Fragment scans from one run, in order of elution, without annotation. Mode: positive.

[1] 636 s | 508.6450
441.301/1.00 256.302/0.38 442.299/0.30 442.865/0.27 506.459/0.25 506.296/0.22 439.164/0.22 395.228/0.20 141.017/0.19 499.871/0.19 435.366/0.18 443.194/0.18 481.255/0.18 466.378/0.18 485.350/0.17 343.123/0.17 466.180/0.17 506.369/0.17

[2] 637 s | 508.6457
441.301/1.00 256.302/0.21 453.779/0.20 439.149/0.18 226.947/0.16 442.301/0.15 321.875/0.14 228.954/0.13 270.307/0.13 284.343/0.12 371.167/0.12 468.809/0.11 308.892/0.11 322.861/0.11 441.846/0.11 473.768/0.11 451.776/0.10 467.341/0.10

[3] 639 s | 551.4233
226.952/1.00 238.257/0.63 520.291/0.61 158.964/0.57 199.088/0.53 468.172/0.53 468.236/0.53 447.755/0.50 451.290/0.50 481.275/0.50 298.359/0.48 442.344/0.48 471.091/0.46 276.940/0.45 265.964/0.43 413.906/0.43 421.209/0.42 447.906/0.41

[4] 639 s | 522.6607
520.406/1.00 250.145/0.67 441.303/0.64 520.580/0.60 388.861/0.55 184.895/0.53 489.321/0.49 208.056/0.44 161.084/0.41 177.117/0.40 442.307/0.39 265.967/0.39 270.314/0.39 103.041/0.38 209.122/0.37 191.122/0.36 520.476/0.36 163.075/0.36

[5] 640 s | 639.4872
226.950/1.00 569.314/0.72 311.295/0.62 504.938/0.43 618.446/0.43 299.126/0.42 155.066/0.40 283.266/0.40 430.913/0.39 301.223/0.37 328.315/0.37 569.353/0.37 133.982/0.36 243.945/0.36 443.253/0.36 447.906/0.36 573.453/0.36 256.226/0.35

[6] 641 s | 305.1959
303.124/1.00 265.974/0.55 149.026/0.45 213.254/0.40 303.187/0.39

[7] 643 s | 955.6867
371.159/1.00 719.851/0.90 583.815/0.88 688.514/0.84 226.948/0.83 821.264/0.83 392.985/0.81 489.066/0.81 233.125/0.79 441.295/0.78 158.961/0.76 209.076/0.76 242.923/0.76 345.146/0.76 301.195/0.74 783.903/0.74 362.919/0.72 437.889/0.72

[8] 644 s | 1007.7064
939.596/1.00 940.600/0.63 941.603/0.21 634.875/0.05 158.965/0.04 942.612/0.04 591.390/0.04 226.953/0.04 583.365/0.03 362.942/0.03 441.295/0.03 924.417/0.03 594.874/0.03 940.171/0.03 433.165/0.03 363.935/0.03 941.807/0.03 430.918/0.02

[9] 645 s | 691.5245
251.091/1.00 519.298/0.55 631.417/0.53 205.085/0.43 579.324/0.39 233.078/0.35 689.485/0.32 632.412/0.31 688.485/0.27 516.328/0.24 223.103/0.22 269.101/0.22 580.349/0.22 158.960/0.22 270.102/0.22 689.420/0.20 159.090/0.18 226.953/0.18

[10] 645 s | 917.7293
749.430/1.00 527.302/0.99 471.240/0.66 750.427/0.63 415.175/0.61 693.366/0.52 805.489/0.39 528.301/0.30 472.243/0.29 416.179/0.29 694.369/0.26 751.428/0.23 732.425/0.21 637.300/0.19 563.229/0.18 619.282/0.17 675.354/0.16 787.484/0.15

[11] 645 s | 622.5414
352.894/1.00 619.433/0.75 620.409/0.75 619.377/0.68 587.906/0.63 441.298/0.55 350.224/0.54 556.442/0.53 584.586/0.49 294.947/0.48 334.277/0.48 340.285/0.48 334.859/0.47 520.578/0.46 296.336/0.45 620.919/0.45 293.084/0.44 158.962/0.43

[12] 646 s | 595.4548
592.399/1.00 593.403/0.95 171.071/0.52 185.894/0.51 226.955/0.50 249.107/0.50 462.879/0.50 347.252/0.48 263.162/0.46 561.358/0.46 441.319/0.45 480.271/0.44 252.876/0.43 473.198/0.43 525.283/0.43 564.900/0.43 155.070/0.42 174.077/0.42

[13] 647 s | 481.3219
441.298/1.00 442.304/0.38 167.030/0.06 177.120/0.06 479.456/0.06 337.154/0.06 443.308/0.06 210.122/0.06 478.737/0.06 185.043/0.06 440.723/0.06 455.830/0.06 478.300/0.06 289.186/0.06 311.322/0.06 433.327/0.06 310.704/0.05 218.923/0.05

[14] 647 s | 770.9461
226.953/1.00 634.871/0.52 702.871/0.51 566.891/0.46 498.906/0.44 767.545/0.31 294.940/0.28 421.259/0.24 362.927/0.24 766.515/0.23 769.371/0.20 533.124/0.19 441.294/0.19 430.916/0.17 299.000/0.17 107.074/0.16 249.116/0.16 478.741/0.16

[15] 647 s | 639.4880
284.265/1.00 255.231/0.98 637.402/0.93 362.928/0.91 569.315/0.90 185.138/0.73 570.328/0.73 371.172/0.71 265.968/0.68 225.108/0.67 283.258/0.67 348.783/0.67 294.937/0.66 336.923/0.65 158.964/0.63 637.896/0.61 553.325/0.60 389.251/0.59

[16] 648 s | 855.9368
441.299/1.00 442.299/0.19 226.956/0.06 315.158/0.05 439.507/0.04 438.500/0.04 443.303/0.04 853.605/0.04 441.425/0.03 626.126/0.03 561.141/0.03 374.191/0.02 245.942/0.02 785.343/0.02 282.859/0.02 427.292/0.02 508.589/0.02 741.865/0.02

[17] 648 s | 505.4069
441.297/1.00 184.891/0.28 437.232/0.26 388.856/0.23 252.885/0.23 320.859/0.22 503.366/0.22 254.160/0.20 197.133/0.19 467.334/0.19 439.135/0.18 185.894/0.18 230.988/0.18 441.398/0.18 207.102/0.17 299.082/0.17 259.117/0.17 427.280/0.17

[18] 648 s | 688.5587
269.106/1.00 579.321/0.97 271.080/0.90 251.092/0.87 631.421/0.85 628.452/0.81 571.418/0.67 686.456/0.66 252.095/0.63 197.975/0.56 233.080/0.56 205.084/0.56 576.343/0.56 685.445/0.54 279.164/0.51 630.310/0.50 430.915/0.48 325.161/0.46

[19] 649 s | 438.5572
371.161/1.00 300.968/0.95 184.891/0.85 205.108/0.85 174.945/0.83 241.014/0.76 370.896/0.76 310.353/0.75 372.181/0.73 242.298/0.71 243.942/0.71 369.216/0.71 315.149/0.69 366.872/0.66 257.129/0.64 436.347/0.64 205.187/0.63 389.208/0.63

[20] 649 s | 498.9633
226.951/1.00 362.927/0.28 158.966/0.21 456.316/0.17 497.236/0.15 496.327/0.14 455.307/0.13 227.953/0.11 495.566/0.10 158.990/0.09 363.937/0.09 184.895/0.09 442.314/0.09 441.302/0.08 496.569/0.08 463.787/0.08 485.395/0.08 313.136/0.08

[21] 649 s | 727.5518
226.946/1.00 685.434/0.95 686.437/0.71 687.444/0.67 317.186/0.61 524.868/0.55 441.292/0.54 725.486/0.54 158.970/0.50 524.824/0.48 430.919/0.47 641.344/0.47 494.114/0.46 322.858/0.45 464.332/0.45 247.110/0.44 270.979/0.44 218.917/0.43

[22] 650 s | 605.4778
493.279/1.00 226.952/0.83 179.072/0.82 225.077/0.68 150.129/0.64 265.964/0.57 136.119/0.47 602.467/0.43 200.960/0.43 602.438/0.42 183.061/0.41 433.257/0.40 603.302/0.39 185.113/0.38 226.990/0.38 362.928/0.38 475.286/0.37 550.605/0.37

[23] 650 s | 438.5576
371.157/1.00 315.152/0.80 166.093/0.71 226.952/0.66 298.360/0.66 149.025/0.63 144.141/0.61 232.983/0.57 306.896/0.57 363.328/0.57 353.047/0.56 369.196/0.56 184.883/0.51 227.200/0.49 371.183/0.49 242.290/0.48 300.979/0.46 366.209/0.46

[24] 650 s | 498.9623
226.952/1.00 455.307/0.15 226.984/0.13 362.926/0.12 456.316/0.10 158.964/0.10 495.587/0.10 175.012/0.09 169.059/0.08 496.594/0.08 497.231/0.08 497.307/0.08 431.886/0.07 496.852/0.07 187.059/0.07 254.138/0.07 496.326/0.06 137.136/0.06

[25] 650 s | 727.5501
685.436/1.00 430.911/0.68 226.947/0.68 388.855/0.55 441.291/0.53 216.923/0.50 252.873/0.47 687.443/0.46 235.141/0.44 265.960/0.43 320.859/0.42 313.173/0.34 207.027/0.33 253.878/0.32 295.976/0.32 660.221/0.32 724.551/0.32 129.987/0.31

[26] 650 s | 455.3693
413.262/1.00 252.870/0.82 121.062/0.73 316.186/0.72 203.072/0.68 372.169/0.68 321.854/0.63 175.013/0.62 226.960/0.56 317.922/0.55 368.264/0.51 452.361/0.51 453.291/0.51 148.971/0.50 289.085/0.50 441.324/0.49 184.889/0.47 371.157/0.47

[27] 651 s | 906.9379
226.950/1.00 903.568/0.26 904.575/0.25 362.925/0.24 566.889/0.20 294.936/0.19 770.844/0.18 702.866/0.17 634.873/0.16 158.963/0.15 245.000/0.14 498.907/0.14 430.917/0.14 227.957/0.13 875.055/0.12 175.137/0.12 605.912/0.11 269.259/0.11

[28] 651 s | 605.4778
493.280/1.00 225.077/0.81 494.283/0.68 226.954/0.54 179.069/0.50 381.157/0.42 151.076/0.36 469.922/0.33 122.102/0.29 265.963/0.27 207.062/0.27 266.017/0.27 336.930/0.26 404.829/0.26 545.383/0.25 472.906/0.25 200.117/0.24 602.473/0.24

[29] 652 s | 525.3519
522.597/1.00 523.602/0.77 184.892/0.30 283.265/0.20 455.307/0.18 295.179/0.18 458.951/0.18 240.073/0.16 271.317/0.16 455.754/0.16 523.324/0.15 185.893/0.15 375.212/0.15 226.950/0.15 325.025/0.15 270.320/0.14 108.076/0.13 261.129/0.13

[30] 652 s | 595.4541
525.286/1.00 226.953/0.62 592.390/0.56 173.081/0.49 217.108/0.48 593.327/0.48 593.399/0.45 592.649/0.43 352.805/0.42 593.450/0.42 284.814/0.42 538.602/0.41 549.896/0.41 455.308/0.39 201.087/0.38 441.300/0.38 244.111/0.36 593.832/0.36

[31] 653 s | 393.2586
391.210/1.00 226.951/0.52 390.266/0.42 206.947/0.35 362.203/0.35 122.095/0.27 149.019/0.27 158.960/0.27 257.081/0.26 339.163/0.26 217.079/0.26 352.110/0.26 199.058/0.25 391.157/0.22 151.036/0.21 354.201/0.21 346.273/0.20 391.262/0.16

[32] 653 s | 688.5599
251.092/1.00 685.440/0.66 271.085/0.62 516.327/0.62 686.449/0.55 628.456/0.50 269.098/0.45 233.079/0.41 177.089/0.34 571.395/0.31 223.101/0.27 269.211/0.25 290.137/0.25 459.271/0.25 609.434/0.23 685.499/0.23 517.341/0.23 145.068/0.22

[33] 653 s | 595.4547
525.285/1.00 184.886/0.98 226.947/0.70 158.966/0.67 201.107/0.66 269.136/0.64 486.923/0.61 282.316/0.57 285.006/0.57 249.154/0.55 262.892/0.55 265.962/0.55 525.394/0.55 218.077/0.53 563.856/0.52 294.950/0.51 337.209/0.51 346.806/0.51

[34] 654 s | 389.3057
387.198/1.00 374.236/0.80 359.204/0.79 331.170/0.55 320.863/0.52 371.168/0.52 386.293/0.52 251.168/0.51 252.049/0.51 167.028/0.48 150.032/0.47 254.065/0.46 277.133/0.46 356.255/0.45 184.885/0.44 252.874/0.44 122.093/0.43 234.008/0.43

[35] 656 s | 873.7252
455.314/1.00 441.300/0.61 362.923/0.21 438.502/0.20 226.950/0.16 456.311/0.15 158.962/0.15 457.299/0.14 316.148/0.13 352.901/0.13 442.300/0.13 472.913/0.13 430.917/0.12 566.893/0.12 871.742/0.12 265.962/0.11 336.931/0.10 536.405/0.10

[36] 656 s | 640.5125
226.953/1.00 158.960/0.67 283.288/0.67 504.914/0.56 447.907/0.55 638.479/0.53 636.906/0.44 283.259/0.43 372.177/0.43 230.112/0.41 90.986/0.40 148.084/0.40 623.399/0.40 337.099/0.38 252.880/0.36 306.896/0.36 299.110/0.35 583.889/0.35

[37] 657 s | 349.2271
347.168/1.00 216.929/0.59 334.197/0.42 129.991/0.41 302.218/0.40 305.162/0.39 197.975/0.36 305.232/0.34 347.113/0.32 347.209/0.31 347.273/0.31 275.944/0.30 306.241/0.30

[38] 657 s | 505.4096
441.296/1.00 503.277/0.95 437.238/0.79 442.293/0.41 438.236/0.41 368.879/0.38 440.167/0.34 355.234/0.34 425.135/0.32 503.425/0.29 360.209/0.28 128.950/0.28 463.260/0.28 179.069/0.27 284.334/0.27 351.169/0.27 264.102/0.26 388.848/0.26

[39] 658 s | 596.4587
158.964/1.00 225.077/0.76 596.454/0.74 226.948/0.55 264.126/0.44 430.913/0.42 593.421/0.41 488.296/0.36 571.882/0.35 433.210/0.33 192.136/0.32 207.067/0.29 493.549/0.29 222.082/0.28 252.881/0.28 511.375/0.28 184.887/0.27 306.896/0.26

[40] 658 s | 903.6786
226.951/1.00 158.965/0.25 634.870/0.23 566.887/0.19 770.850/0.19 702.865/0.19 498.902/0.14 901.635/0.14 228.959/0.14 455.311/0.12 441.236/0.12 510.327/0.11 566.816/0.11 778.088/0.11 311.945/0.11 362.921/0.11 841.051/0.11 497.352/0.11

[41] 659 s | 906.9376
226.950/1.00 430.911/0.32 903.557/0.30 634.871/0.20 498.897/0.17 362.928/0.15 294.941/0.15 904.572/0.14 702.860/0.13 635.872/0.13 846.544/0.12 566.888/0.12 429.874/0.11 480.519/0.11 436.966/0.11 770.852/0.11 441.298/0.10 434.283/0.10

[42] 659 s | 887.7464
455.311/1.00 456.314/0.62 226.950/0.23 362.926/0.15 430.913/0.13 315.162/0.08 438.522/0.08 884.572/0.07 382.796/0.07 457.320/0.07 333.960/0.07 460.373/0.07 347.264/0.07 294.236/0.06 883.664/0.06 496.350/0.06 340.897/0.06 599.113/0.06

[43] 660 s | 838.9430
226.952/1.00 566.890/0.31 430.914/0.27 158.966/0.26 294.942/0.25 634.879/0.23 362.928/0.19 439.508/0.19 702.866/0.19 403.245/0.17 771.854/0.14 770.858/0.13 836.459/0.12 591.356/0.11 567.049/0.10 301.182/0.10 311.283/0.10 226.990/0.10

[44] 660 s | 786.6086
226.951/1.00 727.501/0.60 362.932/0.57 346.162/0.56 782.539/0.41 783.872/0.40 719.854/0.40 515.891/0.39 651.867/0.39 430.908/0.37 726.481/0.37 784.663/0.37 353.190/0.36 209.105/0.34 243.951/0.33 347.161/0.32 470.920/0.32 648.849/0.32

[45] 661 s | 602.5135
226.952/1.00 600.426/0.75 173.080/0.66 600.331/0.50 469.925/0.42 225.074/0.42 491.326/0.40 430.908/0.39 401.942/0.34 362.187/0.33 262.127/0.32 490.318/0.32 420.904/0.31 321.141/0.27 226.079/0.26 437.262/0.26 599.418/0.25 320.186/0.24

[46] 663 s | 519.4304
455.309/1.00 407.240/0.99 517.373/0.76 295.121/0.35 362.945/0.33 338.847/0.31 313.157/0.31 239.146/0.30 342.199/0.30 408.240/0.30 517.310/0.28 177.120/0.28 313.956/0.27 441.399/0.27 275.158/0.26 277.261/0.26 456.324/0.26 352.804/0.25

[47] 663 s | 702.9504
700.474/1.00 430.912/0.84 226.952/0.84 158.963/0.52 362.928/0.38 498.905/0.35 701.386/0.29 320.150/0.27 302.140/0.25 431.910/0.24 640.466/0.23 257.131/0.22 256.130/0.20 294.943/0.18 588.342/0.18 227.954/0.16 566.885/0.16 528.327/0.15

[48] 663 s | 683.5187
226.951/1.00 158.966/0.55 681.385/0.50 129.993/0.43 626.922/0.41 519.364/0.38 265.955/0.37 445.926/0.36 311.293/0.35 379.913/0.35 252.874/0.34 111.116/0.34 184.888/0.34 296.303/0.34 626.436/0.33 340.181/0.32 175.131/0.31 344.936/0.31

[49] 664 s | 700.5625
226.951/1.00 430.914/0.89 640.457/0.88 528.334/0.68 641.459/0.65 498.899/0.56 274.142/0.54 158.966/0.48 362.930/0.45 588.351/0.40 566.888/0.39 261.111/0.38 321.150/0.28 700.560/0.27 697.650/0.27 302.139/0.26 256.133/0.25 417.204/0.25

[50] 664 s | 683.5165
226.950/1.00 614.338/0.84 520.372/0.74 519.364/0.71 335.220/0.68 430.912/0.61 681.484/0.61 269.216/0.58 195.110/0.55 514.312/0.54 679.584/0.53 159.100/0.51 548.975/0.51 295.199/0.50 332.333/0.50 357.017/0.50 278.137/0.48 460.984/0.48

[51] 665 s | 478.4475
441.299/1.00 431.372/0.73 463.478/0.73 476.119/0.73 221.969/0.71 312.220/0.71 342.972/0.71 475.815/0.68 184.888/0.67 411.227/0.67 476.792/0.65 464.254/0.61 476.295/0.61 231.103/0.57 140.851/0.56 209.044/0.56 270.318/0.55 314.139/0.55

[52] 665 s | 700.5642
430.914/1.00 226.951/0.75 528.326/0.60 320.149/0.53 588.354/0.43 529.330/0.41 271.078/0.33 498.902/0.33 274.143/0.30 697.439/0.28 640.452/0.27 566.883/0.26 256.133/0.24 362.927/0.23 698.462/0.23 302.136/0.21 696.643/0.21 228.140/0.21

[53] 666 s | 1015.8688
519.364/1.00 520.370/0.43 226.953/0.21 362.928/0.12 522.589/0.11 430.914/0.10 1013.775/0.10 622.901/0.09 948.606/0.09 363.922/0.09 540.901/0.09 599.077/0.09 673.915/0.09 778.779/0.09 332.202/0.08 486.951/0.08 607.473/0.08 174.939/0.08

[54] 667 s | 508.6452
441.295/1.00 226.952/0.35 256.305/0.28 439.160/0.28 506.556/0.27 150.134/0.26 471.100/0.23 438.242/0.22 372.160/0.22 318.158/0.22 157.902/0.19 320.149/0.19 417.223/0.19 464.960/0.17 167.072/0.17 468.343/0.17 440.153/0.17 112.051/0.16

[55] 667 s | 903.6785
226.952/1.00 770.847/0.33 158.965/0.25 634.888/0.21 362.930/0.19 227.961/0.18 498.904/0.16 200.956/0.15 294.938/0.14 430.919/0.14 363.934/0.13 456.306/0.13 420.795/0.12 702.862/0.12 415.038/0.10 432.910/0.10 515.255/0.10 771.492/0.10

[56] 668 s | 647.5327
535.323/1.00 226.952/0.75 447.908/0.63 430.915/0.60 481.262/0.59 645.372/0.56 455.309/0.54 423.198/0.50 337.140/0.48 242.923/0.46 362.911/0.45 564.366/0.39 536.322/0.39 456.320/0.38 460.943/0.37 535.374/0.36 534.426/0.35 644.488/0.35

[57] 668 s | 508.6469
441.296/1.00 469.326/0.40 226.951/0.38 263.106/0.32 470.331/0.32 460.730/0.31 215.056/0.29 270.326/0.28 505.356/0.28 476.308/0.24 107.050/0.24 145.126/0.24 242.281/0.24 369.986/0.24 374.924/0.23 492.794/0.23 248.198/0.23 282.309/0.22

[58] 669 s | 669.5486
667.405/1.00 226.952/0.88 283.261/0.51 557.300/0.48 306.173/0.41 265.963/0.37 430.910/0.33 634.862/0.27 362.837/0.27 362.924/0.27 158.964/0.26 129.988/0.25 233.188/0.23 651.737/0.23 537.909/0.21 107.964/0.20 283.085/0.19 308.255/0.19

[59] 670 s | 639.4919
637.531/1.00 271.082/0.64 592.455/0.46 362.927/0.43 185.087/0.40 156.076/0.39 265.966/0.39 569.316/0.38 637.390/0.37 591.375/0.36 458.805/0.35 80.067/0.34 164.133/0.33 607.393/0.32 370.295/0.30 554.298/0.30 226.958/0.30 502.920/0.30

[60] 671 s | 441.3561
438.502/1.00 439.507/0.70 438.239/0.11 371.161/0.08 226.951/0.06 187.227/0.05 439.300/0.05 437.487/0.05 439.454/0.04 215.178/0.04 438.787/0.04 399.247/0.04 243.124/0.04 243.297/0.04 304.965/0.04 371.194/0.04 320.931/0.03 247.202/0.03

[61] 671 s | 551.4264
481.260/1.00 497.284/0.92 265.963/0.82 549.344/0.78 209.049/0.72 512.287/0.70 549.612/0.65 498.296/0.64 276.158/0.56 465.247/0.52 226.948/0.51 227.153/0.50 132.991/0.47 396.901/0.46 454.505/0.46 200.952/0.45 254.288/0.45 290.908/0.45

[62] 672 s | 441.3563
438.504/1.00 439.505/0.57 439.270/0.10 287.153/0.08 371.183/0.07 438.794/0.07 399.247/0.07 438.242/0.06 183.054/0.06 214.250/0.06 295.190/0.06 231.155/0.06 438.665/0.05 439.174/0.05 199.092/0.05 286.307/0.05 308.890/0.05 438.895/0.05

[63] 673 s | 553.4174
497.277/1.00 551.356/0.56 498.279/0.47 550.628/0.43 551.636/0.17 441.215/0.14 499.282/0.09 442.216/0.08 132.106/0.07 216.927/0.07 106.953/0.07 201.068/0.06 298.309/0.06 372.177/0.06 241.098/0.06 255.301/0.06 511.283/0.06 259.047/0.06

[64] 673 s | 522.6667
455.318/1.00 133.086/0.46 520.577/0.35 277.869/0.33 184.886/0.30 519.434/0.30 237.111/0.29 486.285/0.29 365.973/0.28 265.964/0.27 214.079/0.26 452.171/0.26 208.143/0.24 253.071/0.24 302.001/0.23 385.171/0.23 505.321/0.23 520.494/0.23

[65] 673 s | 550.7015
497.279/1.00 498.283/0.40 441.216/0.22 548.863/0.11 475.297/0.11 481.264/0.11 122.098/0.11 442.224/0.11 499.276/0.09 515.286/0.09 188.110/0.08 320.182/0.07 482.272/0.07 483.257/0.07 357.165/0.07 417.246/0.06 503.236/0.06 468.810/0.06

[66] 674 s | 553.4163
497.279/1.00 551.353/0.33 498.281/0.25 550.627/0.19 441.219/0.16 551.632/0.14 442.223/0.07 515.287/0.06 499.285/0.06 362.936/0.04 481.295/0.04 150.101/0.04 385.159/0.04 551.263/0.04 172.117/0.04 482.274/0.03 551.038/0.03 226.949/0.03

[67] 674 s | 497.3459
494.567/1.00 226.953/0.96 495.569/0.54 455.313/0.34 158.964/0.23 362.930/0.19 430.911/0.13 270.315/0.12 458.939/0.11 463.285/0.11 495.244/0.10 463.786/0.10 456.311/0.08 90.977/0.08 227.962/0.08 495.340/0.08 228.134/0.07 464.292/0.07

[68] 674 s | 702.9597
226.952/1.00 430.918/0.61 158.964/0.48 498.902/0.27 362.929/0.18 566.894/0.17 700.467/0.15 459.319/0.15 173.076/0.14 669.970/0.13 701.407/0.13 294.938/0.12 464.301/0.12 401.943/0.11 700.316/0.11 315.160/0.10 579.352/0.10 320.200/0.10

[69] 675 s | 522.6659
519.558/1.00 503.311/0.92 455.316/0.91 320.869/0.88 520.589/0.73 519.370/0.64 481.356/0.62 519.315/0.61 388.878/0.59 520.366/0.59 273.330/0.53 184.891/0.52 219.118/0.52 226.957/0.50 302.855/0.50 520.826/0.50 388.846/0.47 455.943/0.46

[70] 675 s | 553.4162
497.278/1.00 551.354/0.92 550.626/0.49 551.634/0.41 498.278/0.30 166.024/0.12 495.236/0.12 551.841/0.11 275.175/0.10 456.359/0.10 441.235/0.10 182.126/0.10 551.032/0.10 298.315/0.09 127.994/0.09 226.951/0.09 442.218/0.09 468.184/0.09

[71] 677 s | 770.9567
226.951/1.00 498.899/0.61 634.879/0.60 362.929/0.50 566.895/0.46 430.915/0.33 158.964/0.32 767.535/0.28 122.096/0.27 227.950/0.25 286.863/0.22 200.157/0.21 367.180/0.19 635.870/0.19 265.963/0.18 590.410/0.18 685.519/0.18 423.945/0.18

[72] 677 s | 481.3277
441.298/1.00 442.296/0.38 367.817/0.21 210.050/0.18 259.922/0.18 445.786/0.18 435.363/0.17 343.227/0.16 207.025/0.15 257.109/0.15 401.934/0.14 245.141/0.14 444.321/0.14 479.193/0.14 103.036/0.13 252.264/0.13 275.135/0.13 314.076/0.13

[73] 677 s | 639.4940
283.260/1.00 569.310/0.49 282.318/0.46 158.962/0.39 284.263/0.35 300.964/0.34 606.415/0.33 171.066/0.33 371.163/0.29 570.872/0.28 619.628/0.28 607.385/0.27 369.211/0.26 479.237/0.26 253.070/0.25 634.897/0.25 264.135/0.24 257.033/0.24

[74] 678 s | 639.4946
569.317/1.00 283.263/0.61 158.964/0.52 571.325/0.48 129.987/0.45 284.270/0.40 195.041/0.39 301.206/0.39 530.305/0.39 553.299/0.39 294.141/0.37 287.149/0.36 430.921/0.36 157.107/0.36 534.193/0.36 579.883/0.35 130.162/0.33 418.986/0.33

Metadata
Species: Cyanobacteria
MS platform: maXis
Preparation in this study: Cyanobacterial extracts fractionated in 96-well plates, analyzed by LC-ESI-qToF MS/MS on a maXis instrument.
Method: LC-ESI-qToF MS/MS, maXis
Title: Cyanobacteria
Accession: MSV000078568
